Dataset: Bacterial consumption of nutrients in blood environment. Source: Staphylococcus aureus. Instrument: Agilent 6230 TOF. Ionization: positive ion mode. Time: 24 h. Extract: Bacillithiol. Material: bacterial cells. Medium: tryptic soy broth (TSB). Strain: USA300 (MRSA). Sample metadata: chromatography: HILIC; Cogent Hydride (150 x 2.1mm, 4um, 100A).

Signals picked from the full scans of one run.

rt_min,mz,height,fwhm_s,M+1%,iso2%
3.28,517.370,9.7e3,222,-,-
3.28,407.181,7.5e3,11,-,-
3.28,356.295,6.4e3,25,-,-
3.30,737.545,1.8e4,170,-,-
3.30,429.166,1.3e4,23,-,-
3.30,754.558,6.7e3,92,-,-
3.31,385.300,1.9e4,231,-,-
3.31,1046.399,9.7e3,232,-,-
3.31,263.186,6.6e3,18,-,-
3.31,280.164,6.4e3,9,-,-
3.31,226.187,5.8e3,32,-,-
3.33,245.129,3.1e4,9,-,-
3.33,413.329,1.0e4,113,-,-
3.35,824.223,1.1e4,225,-,-
3.35,443.175,7.2e3,12,-,-
3.35,210.109,6.5e3,8,-,-
3.36,436.230,6.5e3,81,-,-
3.36,324.199,6.3e3,29,-,-
3.36,319.245,5.9e3,20,-,-
3.38,257.170,9.6e3,20,-,-
3.40,145.063,9.8e3,11,-,-
3.40,381.223,8.2e3,17,-,-
3.40,479.283,6.0e3,14,-,-
3.40,296.269,5.9e3,64,-,-
3.40,185.163,5.8e3,31,-,-
3.41,158.027,8.2e3,6,-,-
3.43,429.326,1.9e4,235,36,-
3.43,176.145,8.9e3,118,-,-
3.45,444.343,1.3e4,215,-,-
3.46,266.162,1.6e4,116,-,-
3.46,314.306,8.4e3,25,-,-
3.46,226.120,6.0e3,7,-,-
3.48,388.261,2.0e4,14,27,-
3.48,133.124,1.8e4,24,-,-
3.48,381.216,7.9e3,24,-,-
3.48,149.124,6.6e3,110,-,-
3.48,479.291,6.5e3,43,-,-
3.48,397.217,6.3e3,8,-,-
3.48,432.284,6.2e3,12,-,-
3.50,393.217,4.5e4,14,-,-
3.50,143.083,2.9e4,11,-,-
3.50,410.200,1.2e4,69,-,-
3.50,394.232,1.2e4,5,-,-
3.50,280.147,8.9e3,7,-,-
3.50,178.128,5.9e3,7,-,-
3.53,485.264,1.9e4,174,-,-
3.53,448.261,1.6e4,269,-,-
3.53,437.257,6.9e3,13,-,-
3.53,323.188,5.7e3,53,-,-
3.55,556.281,1.4e4,190,-,-
3.55,504.293,8.7e3,11,-,-
3.55,371.232,8.0e3,38,-,-
3.55,212.153,6.4e3,25,-,-
3.56,97.038,3.6e4,12,-,-
3.56,503.277,2.1e4,15,-,-
3.56,504.288,9.4e3,9,-,-
3.56,280.160,7.3e3,7,-,-
3.56,279.113,6.8e3,12,-,-
3.56,425.201,6.2e3,20,-,-
3.56,491.326,6.1e3,9,-,-
3.60,278.218,2.4e4,264,-,-
3.60,565.543,2.3e4,91,-,-
3.60,93.046,1.1e4,11,-,-
3.60,171.109,5.8e3,7,-,-
3.61,151.131,7.9e3,51,-,-
3.63,350.333,2.2e4,254,-,-
3.63,655.035,1.5e4,224,-,-
3.63,376.196,1.0e4,133,-,-
3.63,264.200,7.8e3,172,-,-
3.63,560.412,7.1e3,62,-,-
3.63,542.257,6.5e3,100,-,-
3.63,408.313,5.9e3,30,-,-
3.63,924.015,5.9e3,176,-,-
3.65,385.164,1.5e4,195,-,-
3.65,520.341,8.2e3,11,-,-
3.65,783.500,6.9e3,158,-,-
3.65,469.198,6.2e3,77,-,-
3.66,281.093,2.0e4,12,-,-
3.66,715.091,1.0e4,223,-,-
3.68,487.365,2.1e4,235,-,-
3.68,125.080,1.9e4,9,-,-
3.68,260.165,7.0e3,15,-,-
3.68,431.249,6.6e3,24,-,-
3.68,546.313,6.2e3,53,-,-
3.70,624.343,1.4e4,155,-,-
3.70,712.099,1.3e4,226,-,-
3.70,714.096,1.1e4,224,-,-
3.70,394.245,9.8e3,30,-,-
3.70,380.172,7.1e3,7,-,-
3.71,759.517,3.4e4,137,-,-
3.71,531.394,1.2e4,272,-,-
3.71,575.417,1.0e4,161,-,-
3.71,262.133,1.0e4,70,-,-
3.71,515.284,9.3e3,29,-,-
3.71,501.380,7.6e3,221,-,-
3.71,258.185,7.4e3,13,-,-
3.71,314.311,7.1e3,13,-,-
3.71,761.524,6.4e3,57,-,-
3.71,545.404,6.2e3,104,-,-
3.71,413.799,5.9e3,6,-,-
